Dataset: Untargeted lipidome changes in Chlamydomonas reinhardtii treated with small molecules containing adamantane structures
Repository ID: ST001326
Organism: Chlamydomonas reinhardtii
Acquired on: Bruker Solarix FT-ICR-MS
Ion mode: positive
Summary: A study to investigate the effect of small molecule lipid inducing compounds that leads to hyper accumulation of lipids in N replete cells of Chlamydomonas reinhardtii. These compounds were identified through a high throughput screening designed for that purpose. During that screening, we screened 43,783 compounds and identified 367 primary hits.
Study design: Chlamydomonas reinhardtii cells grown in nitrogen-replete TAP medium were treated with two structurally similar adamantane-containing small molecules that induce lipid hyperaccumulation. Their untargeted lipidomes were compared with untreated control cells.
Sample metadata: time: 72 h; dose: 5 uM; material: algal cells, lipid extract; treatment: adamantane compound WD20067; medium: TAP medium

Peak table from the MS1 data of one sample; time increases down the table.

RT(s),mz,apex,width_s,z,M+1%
2074,1936.247,5.9e6,19,-,-
2074,1927.912,4.4e6,9,-,-
2074,760.550,2.0e6,7,-,-
2076,765.601,8.0e6,7,-,-
2078,766.605,3.1e6,12,-,-
2078,822.616,1.9e6,7,-,-
2078,823.666,1.8e6,10,-,-
2079,760.566,1.9e6,9,-,-
2081,738.464,4.2e6,47,-,-
2081,823.641,2.2e6,57,-,-
2083,646.978,2.0e6,8,-,-
2085,741.595,2.1e6,49,-,-
2086,1923.805,3.0e6,53,-,-
2086,647.050,2.3e6,4,-,-
2087,646.583,2.0e6,4,-,-
2087,647.515,1.9e6,5,-,-
2087,822.641,2.8e6,152,-,-
2089,246.196,2.7e6,123,-,-
2089,798.632,2.1e6,44,-,-
2090,760.550,2.3e6,18,-,-
2091,738.464,4.3e6,11,-,-
2091,760.566,2.0e6,9,-,-
2091,797.538,2.6e6,129,-,-
2092,647.078,2.4e6,9,-,-
2093,740.508,4.7e6,130,-,-
2093,647.568,2.2e6,8,-,-
2093,823.616,1.9e6,86,-,-
2095,369.785,8.8e6,139,-,-
2095,369.299,7.7e6,118,-,-
2096,823.664,1.8e6,12,-,-
2097,738.451,4.5e6,3,-,-
2097,647.167,2.2e6,3,-,-
2097,765.588,8.0e6,3,-,-
2097,1944.683,2.7e6,15,-,-
2097,766.603,2.6e6,12,-,-
2099,740.590,8.3e6,118,-,-
2099,369.801,3.5e6,119,-,-
2099,797.582,3.1e6,96,-,-
2099,739.466,2.0e6,154,-,-
2099,647.193,2.3e6,5,-,-
2101,1940.471,4.6e6,11,-,-
2102,760.564,2.0e6,7,-,-
2105,647.125,2.2e6,7,-,-
2106,765.589,7.4e6,11,-,-
2106,796.535,5.3e6,123,-,-
2106,1927.944,4.4e6,45,-,-
2106,398.305,3.7e6,99,-,-
2107,796.579,5.6e6,106,-,-
2107,797.630,4.8e6,119,-,-
2107,766.514,1.8e6,110,-,-
2107,1936.271,6.0e6,36,-,-
2109,823.662,2.1e6,9,-,-
2110,1932.096,5.3e6,33,-,-
2113,647.133,2.7e6,5,-,-
2115,647.180,2.3e6,5,-,-
2115,823.642,2.0e6,28,-,-
2117,647.589,2.0e6,5,-,-
2118,647.535,2.0e6,6,-,-
2119,1940.462,4.6e6,33,-,-
2120,766.603,2.4e6,39,-,-
2121,765.589,7.3e6,6,1,31
2121,647.054,2.1e6,7,-,-
2121,647.520,1.9e6,5,-,-
2121,646.579,1.8e6,9,-,-
2122,647.103,2.5e6,3,-,-
2123,647.066,2.9e6,7,-,-
2127,1944.643,2.8e6,7,-,-
2131,1944.684,2.9e6,10,-,-
2131,647.141,2.3e6,3,-,-
2134,646.754,2.1e6,4,-,-
2137,760.563,1.9e6,26,-,-
2140,765.599,7.4e6,24,-,-
2140,1927.973,4.1e6,9,-,-
2140,796.597,3.3e6,4,-,-
2142,647.077,1.8e6,5,-,-
2146,712.545,3.3e6,42,-,-
2146,1923.833,2.8e6,9,-,-
2146,1932.130,5.3e6,9,-,-
2146,1944.706,2.8e6,9,-,-
2148,647.583,2.0e6,7,-,-
2150,1940.517,4.6e6,14,-,-
2152,1927.994,4.3e6,14,-,-
2152,712.568,3.7e6,120,-,-
2153,1923.830,2.9e6,6,-,-
2158,1932.150,5.4e6,14,-,-
2159,712.545,3.2e6,7,-,-
2159,1923.857,2.9e6,14,-,-
2159,712.495,1.9e6,134,-,-
2160,713.572,2.0e6,57,1,32
2161,736.548,2.0e6,7,-,-
2163,766.601,2.4e6,24,-,-
2164,1940.492,4.5e6,3,-,-
2165,1936.316,5.7e6,15,-,-
2165,1932.141,5.3e6,15,-,-
2166,1944.726,2.8e6,29,-,-
2166,646.988,2.6e6,6,-,-
2168,712.545,3.2e6,17,-,-
2168,1940.511,4.5e6,12,-,-
2170,647.046,2.5e6,6,-,-
2170,739.611,6.8e6,7,-,-
2172,1927.983,4.4e6,15,-,-
2172,740.614,1.8e6,6,-,-
2174,712.593,1.8e6,108,-,-
2178,647.466,2.0e6,12,-,-
2180,1940.528,4.7e6,5,-,-
2180,1923.866,2.8e6,5,-,-
2182,1944.740,2.9e6,5,-,-
2182,647.055,2.1e6,4,-,-
2183,1936.326,5.8e6,9,-,-
2184,764.556,4.6e6,63,-,-
2186,1932.141,5.2e6,13,-,-
2187,736.566,2.0e6,51,-,-
2190,1927.985,4.2e6,13,-,-
2192,1932.098,5.3e6,17,-,-
2193,1936.272,5.8e6,15,-,-
2194,1944.674,2.9e6,20,-,-
2197,1923.806,2.8e6,15,-,-
2198,712.545,2.6e6,12,-,-
2200,1927.947,4.2e6,11,-,-
2201,646.976,2.0e6,5,-,-
2204,1932.076,5.2e6,15,-,-
2205,646.988,2.0e6,5,-,-
2205,736.552,1.9e6,6,-,-
2206,647.414,2.1e6,5,-,-
2207,740.552,1.9e6,19,-,-
2208,646.967,2.5e6,7,-,-
2209,739.548,6.0e6,6,-,-
2210,369.294,1.8e6,51,-,-
2213,647.053,2.7e6,3,-,-
2213,647.519,2.2e6,3,-,-
2213,646.587,2.1e6,3,-,-
2214,647.099,2.2e6,4,-,-
2218,647.696,1.9e6,5,-,-
2218,646.760,1.9e6,8,-,-
2220,1944.674,2.7e6,27,-,-
2221,1940.428,4.7e6,7,-,-
2221,764.619,2.9e6,49,-,-
2221,766.601,1.9e6,18,-,-
2222,1932.100,5.3e6,24,-,-
2222,1927.937,4.3e6,38,-,-
2222,647.719,2.0e6,4,-,-
2226,739.548,4.2e6,57,-,-
2228,647.267,2.7e6,3,2,42
2228,647.737,2.0e6,3,-,-
2228,646.760,1.9e6,8,1,59
2232,766.559,1.9e6,2,-,-
2236,738.545,8.5e6,53,-,-
2238,1923.800,2.9e6,38,-,-
2241,647.244,2.4e6,10,-,-
2246,765.598,1.9e6,34,1,55
2247,647.312,2.2e6,4,-,-
2250,647.215,2.5e6,7,-,-
2250,646.747,2.0e6,4,-,-
2254,1936.225,6.0e6,69,-,-
2256,647.265,1.8e6,4,-,-
2270,796.625,1.8e6,14,1,47
2273,647.630,2.1e6,10,-,-
2273,736.564,2.0e6,48,-,-
2277,647.271,1.9e6,7,-,-
2277,647.251,2.5e6,7,-,-
2278,1923.759,2.9e6,70,-,-
2280,647.192,2.7e6,8,-,-
2280,646.725,2.1e6,9,2,77
2283,1944.622,3.0e6,59,-,-
2283,647.690,2.1e6,4,-,-
2289,766.573,1.9e6,7,-,-
2293,647.250,2.8e6,7,-,-
2297,647.306,2.6e6,5,-,-
2297,647.777,2.1e6,6,-,-
2302,1944.645,2.9e6,9,-,-
2303,1932.052,5.4e6,69,-,-
2303,647.733,2.5e6,11,-,-
2305,647.776,2.1e6,6,-,-
2309,647.278,2.0e6,5,-,-
2312,1923.756,3.0e6,64,-,-
2316,647.260,2.3e6,7,-,-
2317,646.825,2.2e6,3,-,-
2327,739.572,2.2e6,6,-,-
2330,647.207,2.5e6,3,-,-
2337,1944.622,3.0e6,64,-,-
2337,647.185,1.9e6,5,-,-
2339,647.590,2.1e6,7,-,-
2342,646.613,1.9e6,5,2,98
2343,647.558,1.8e6,7,-,-
2348,647.100,2.5e6,5,-,-
2348,647.572,2.2e6,4,-,-
2348,646.636,2.0e6,7,-,-
2349,1936.220,5.9e6,63,-,-
2355,646.999,2.2e6,3,-,-
2357,647.088,1.9e6,5,-,-
2358,1936.193,5.8e6,7,-,-
2358,647.074,2.6e6,5,-,-
2358,646.608,2.1e6,8,-,-
2358,647.541,1.9e6,5,-,-
2359,1932.019,5.4e6,7,-,-
2359,1927.865,4.5e6,7,-,-
2362,1927.907,4.3e6,20,-,-
2365,647.163,1.9e6,4,-,-
2375,738.580,2.5e6,69,-,-
2377,1927.861,4.4e6,7,-,-
2381,647.786,2.0e6,9,-,-
2383,1927.898,4.2e6,17,-,-
2387,1944.630,2.8e6,17,-,-
2388,647.866,2.1e6,5,-,-
2392,1932.038,5.4e6,20,-,-
2392,1923.753,3.0e6,33,-,-
2393,646.891,2.2e6,4,-,-
2393,647.364,2.7e6,7,-,-
2395,1944.609,2.9e6,20,-,-
2395,1927.881,4.4e6,20,-,-
2403,1936.211,5.9e6,20,-,-
2409,647.441,2.8e6,5,-,-
2413,647.000,2.1e6,5,-,-
2413,647.936,2.1e6,5,-,-
2413,1936.231,5.8e6,15,-,-
2413,647.422,2.8e6,5,-,-
2413,647.886,2.3e6,8,-,-
2413,646.952,2.1e6,4,-,-
2414,647.411,2.5e6,6,-,-
2417,1940.423,4.7e6,15,-,-
2418,1927.903,4.2e6,15,-,-
2423,1932.033,5.4e6,3,-,-
2424,1940.399,4.7e6,3,-,-
2427,1923.755,3.0e6,15,-,-
2430,648.049,2.2e6,7,-,-
2430,1932.049,5.2e6,14,-,-
2432,1927.894,4.3e6,14,-,-
2432,647.689,2.1e6,5,-,-
2436,647.100,2.3e6,7,-,-
2437,647.570,1.9e6,10,-,-
2438,647.612,2.8e6,3,-,-
2438,648.081,2.2e6,4,-,-
2438,647.145,2.1e6,3,-,-
2442,1927.901,4.3e6,29,-,-
2442,647.013,2.2e6,3,-,-
2444,647.521,2.8e6,7,-,-
2444,647.991,2.3e6,5,-,-
2446,647.054,2.2e6,5,-,-
2447,647.639,1.8e6,3,-,-
2453,1932.054,5.3e6,29,-,-
2457,647.615,2.5e6,7,-,-
2457,647.148,2.0e6,4,-,-
2458,1936.227,5.9e6,29,-,-
2462,647.254,2.0e6,8,2,64
2468,1944.629,2.8e6,30,-,-
2472,1944.638,2.7e6,3,-,-
2472,647.594,2.3e6,7,-,-
2475,1936.249,6.0e6,11,-,-
2476,1944.667,2.9e6,8,-,-
2476,1923.799,2.9e6,8,-,-
2480,1927.937,4.3e6,8,-,-
2484,1923.828,2.8e6,5,-,-
2487,1932.106,5.3e6,14,-,-
2488,1940.463,4.7e6,11,-,-
2488,1944.678,2.8e6,14,-,-
2495,1936.270,5.9e6,11,-,-
2498,1944.633,2.9e6,4,-,-
2500,647.625,2.1e6,3,-,-
2509,648.809,1.8e6,3,-,-
2512,1944.657,2.8e6,16,-,-
2520,1936.262,5.9e6,19,-,-
2522,1923.834,2.9e6,12,-,-
2523,1940.503,4.7e6,19,-,-
2525,1927.940,4.3e6,5,-,-
2528,1932.137,5.3e6,19,-,-
2529,648.442,2.0e6,3,-,-
2533,648.394,2.1e6,5,-,-
2534,648.427,2.5e6,7,-,-
2534,647.959,2.1e6,7,-,-
2538,1923.855,2.8e6,9,-,-
2540,1936.310,5.9e6,19,-,-
2542,1936.352,5.9e6,13,-,-
2542,648.245,2.7e6,5,-,-
2545,1932.178,5.4e6,13,-,-
2547,1923.885,3.0e6,13,-,-
2548,1944.765,3.0e6,27,-,-
2548,647.825,2.1e6,3,-,-
2549,648.294,2.6e6,3,-,-
2549,648.767,2.2e6,8,-,-
2554,1932.204,5.3e6,13,-,-
2556,1936.380,5.9e6,13,-,-
2556,1928.036,4.3e6,26,-,-
2558,648.228,1.9e6,5,2,58
2559,648.708,2.3e6,3,-,-
2563,1940.570,4.7e6,13,-,-
2565,648.757,2.1e6,5,-,-
2565,1936.347,5.8e6,7,-,-
2566,1923.873,2.8e6,5,-,-
2567,1928.011,4.3e6,5,-,-
2567,1944.746,2.8e6,5,-,-
2573,648.191,2.1e6,4,-,-
2574,1932.184,5.3e6,4,-,-
2574,1928.025,4.3e6,4,-,-
2574,1944.761,2.9e6,4,-,-
2574,1923.890,2.8e6,4,-,-
2577,648.309,2.1e6,3,-,-
2578,648.736,2.4e6,5,-,-
2581,1932.163,5.4e6,18,-,-
2582,1936.343,5.8e6,20,-,-
2583,1940.531,4.8e6,18,-,-
2583,1928.008,4.3e6,18,-,-
2583,1923.847,3.0e6,6,-,-
2586,648.221,2.0e6,6,-,-
2588,647.732,2.2e6,6,-,-
2588,648.669,2.1e6,6,-,-
2591,1944.747,3.0e6,20,-,-
2593,1927.966,4.4e6,34,-,-
2594,1936.295,6.0e6,34,-,-
2594,1932.121,5.4e6,36,-,-
2594,1923.827,3.0e6,34,-,-
2594,648.295,1.8e6,3,-,-
2595,1923.873,3.0e6,20,-,-
2596,1940.488,4.7e6,34,-,-
2601,648.321,1.9e6,5,-,-
2608,1944.698,2.9e6,37,-,-
2617,648.229,2.4e6,5,-,-
2627,1932.154,5.1e6,4,-,-
2627,1940.517,4.7e6,6,-,-
2629,648.023,2.4e6,5,-,-
2629,647.554,1.9e6,6,-,-
2632,1940.485,4.7e6,23,-,-
2635,1923.825,2.9e6,21,-,-
2639,648.167,2.7e6,8,-,-
2641,648.628,1.9e6,6,-,-
2641,1936.291,6.0e6,21,-,-
2644,1944.694,2.9e6,21,-,-
2644,647.699,2.1e6,8,-,-
2648,648.662,2.1e6,5,-,-
2649,648.193,2.7e6,4,-,-
2649,647.724,2.1e6,4,-,-
2653,1923.803,3.0e6,9,-,-
2653,647.699,1.9e6,3,-,-
2653,648.638,1.8e6,3,-,-
2657,1936.270,5.8e6,9,-,-
2661,1932.095,5.4e6,9,-,-
2661,648.691,2.2e6,4,-,-
2661,647.754,2.1e6,4,-,-
2664,648.736,2.1e6,5,-,-
2669,1940.414,4.5e6,9,-,-
2675,1936.246,5.9e6,9,-,-
2681,648.105,2.5e6,3,-,-
2683,1932.109,5.5e6,35,-,-
2683,1940.475,4.7e6,27,-,-
2684,647.533,2.2e6,4,-,-
2687,1944.699,2.7e6,5,-,-
2688,1936.283,6.0e6,35,-,-
2688,647.985,1.9e6,2,-,-
2699,647.838,2.8e6,6,-,-
2699,647.370,2.3e6,6,-,-
2703,1923.813,3.0e6,27,-,-
2704,647.879,2.1e6,5,-,-
2708,1940.471,4.6e6,5,-,-
2709,1944.691,2.9e6,29,-,-
2709,648.045,2.2e6,3,-,-
2714,1927.938,4.3e6,11,-,-
2717,1936.268,6.1e6,11,-,-
2718,1923.800,2.9e6,11,-,-
2721,648.097,2.0e6,7,-,-
2722,1940.461,4.5e6,11,-,-
2724,1944.673,2.9e6,11,-,-
2724,648.593,1.9e6,7,-,-
2726,648.540,2.4e6,3,-,-
2730,647.681,1.8e6,4,-,-
2738,648.044,2.4e6,6,-,-
2741,648.103,2.6e6,3,-,-
2742,1944.640,2.8e6,30,-,-
2750,1923.774,3.0e6,30,-,-
2750,1932.065,5.5e6,30,-,-
2751,648.042,2.4e6,5,-,-
2755,1923.732,2.9e6,5,-,-
2757,1927.872,4.3e6,5,-,-
2761,648.607,1.9e6,4,-,-
2768,1927.914,4.4e6,22,-,-
2768,1944.649,2.8e6,11,-,-
2771,1923.779,3.0e6,13,-,-
2773,648.122,2.2e6,11,-,-
2775,648.590,2.6e6,7,-,-
2776,1923.764,3.0e6,6,-,-
2776,648.668,2.1e6,3,-,-
2777,1944.625,2.8e6,6,-,-
2779,648.685,2.4e6,4,-,-
2780,1944.646,2.9e6,5,-,-
2781,648.630,2.7e6,7,-,-
2781,649.096,2.2e6,5,-,-
2782,1940.425,4.7e6,11,-,-
2782,1923.785,2.9e6,5,-,-
2785,648.624,1.9e6,5,-,-
2786,1932.114,5.2e6,3,-,-
2786,1940.477,4.7e6,3,-,-
2790,1940.442,4.7e6,5,-,-
2803,1936.241,6.0e6,24,-,-
2803,1932.067,5.4e6,24,-,-
2804,1927.909,4.3e6,20,-,-
2806,1923.776,3.0e6,20,-,-
2808,649.634,1.8e6,7,-,-
2809,648.688,1.8e6,7,-,-
2810,648.571,1.9e6,10,-,-
2811,1940.425,4.7e6,20,-,-
2812,648.663,1.8e6,7,-,-
2817,1927.945,4.3e6,11,-,-
